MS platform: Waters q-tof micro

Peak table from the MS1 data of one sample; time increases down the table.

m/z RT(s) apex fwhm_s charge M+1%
840.571 316 4.2e3 7 - -
793.589 316 2.7e3 3 - -
613.555 316 2.1e3 2 - -
847.676 317 2.1e3 4 - -
820.584 317 6.6e3 2 1 42
563.538 317 2.5e3 5 1 51
808.593 317 1.7e3 2 - -
807.584 317 1.4e3 4 - -
678.545 317 6.6e3 2 1 58
788.681 317 6.2e3 5 - -
841.568 317 1.7e3 2 - -
834.554 317 2.3e3 2 - -
757.595 317 1.7e3 1 - -
834.539 318 1.9e3 2 - -
916.681 318 1.8e3 3 1 58
853.666 318 1.6e3 2 - -
788.431 318 1.5e3 1 - -
655.567 318 1.2e4 3 1 52
804.590 318 4.8e3 3 - -
852.652 318 4.3e3 1 - -
789.444 318 1.9e3 2 - -
799.596 318 9.8e3 2 - -
732.566 318 8.9e3 2 - -
823.636 318 8.3e3 3 - -
787.658 318 6.1e3 2 - -
788.460 318 2.1e3 2 - -
808.605 318 2.1e3 3 - -
794.590 318 2.0e3 2 - -
611.545 318 1.5e3 3 - -
811.109 318 1.4e3 2 - -
554.551 319 3.4e3 3 1 36
733.593 319 2.4e3 2 - -
805.596 319 2.4e3 3 - -
828.644 319 1.7e3 2 - -
820.655 319 1.8e3 2 - -
766.604 319 1.2e4 2 - -
839.638 319 7.5e3 3 - -
800.561 319 6.3e3 3 1 50
763.112 319 2.3e3 1 - -
763.266 319 1.8e3 1 2 70
763.529 319 1.4e3 2 - -
822.597 319 4.2e3 2 - -
679.432 319 2.2e3 2 - -
740.573 319 1.7e3 2 - -
798.097 319 1.5e3 2 - -
759.560 319 1.5e3 2 - -
774.589 319 1.5e3 2 - -
766.567 320 3.2e3 3 - -
740.560 320 2.2e3 2 - -
853.589 320 2.0e3 3 - -
1178.389 320 1.9e3 3 2 135
636.558 320 3.2e3 4 - -
789.777 320 1.7e3 4 - -
629.552 320 8.5e3 3 - -
1191.395 320 2.5e3 5 2 203
788.372 320 1.4e3 1 - -
789.449 320 2.9e3 3 - -
781.591 320 2.6e3 4 - -
789.888 320 2.1e3 3 - -
789.142 321 1.2e4 2 - -
789.290 321 8.7e3 2 1 23
794.579 321 2.6e3 4 - -
790.085 321 1.6e3 2 - -
630.559 321 4.2e3 3 - -
774.623 321 1.7e3 3 - -
808.091 321 1.7e3 3 - -
789.936 321 1.5e3 2 - -
846.658 321 7.7e3 1 1 64
773.580 321 4.1e3 3 - -
823.604 321 2.4e3 2 - -
1192.891 321 1.6e3 5 - -
788.284 321 1.6e3 2 - -
813.603 322 3.2e3 5 - -
838.566 322 2.5e3 3 - -
878.592 322 1.0e4 5 1 60
338.345 322 1.6e3 2 - -
768.581 323 5.0e3 3 - -
758.602 323 1.6e3 2 - -
895.572 323 1.5e3 5 1 52
848.617 323 4.4e3 1 - -
818.644 323 2.9e3 2 - -
850.657 323 2.6e3 3 - -
717.560 323 1.9e3 2 - -
737.612 323 1.9e3 2 - -
819.578 323 1.5e3 2 - -
807.634 323 6.4e3 3 1 55
846.631 323 6.2e3 2 - -
888.618 323 1.7e3 1 - -
801.548 323 1.6e3 2 - -
904.600 323 5.3e3 3 - -
849.627 323 5.2e3 4 - -
916.680 323 3.0e3 3 1 65
752.554 323 1.6e3 3 - -
801.640 324 5.2e3 1 - -
697.658 324 1.9e3 2 - -
794.591 324 1.9e3 2 - -
852.588 324 1.1e4 4 1 49
548.540 324 8.1e3 2 1 39
863.633 324 6.8e3 4 - -
758.573 324 5.3e3 3 - -
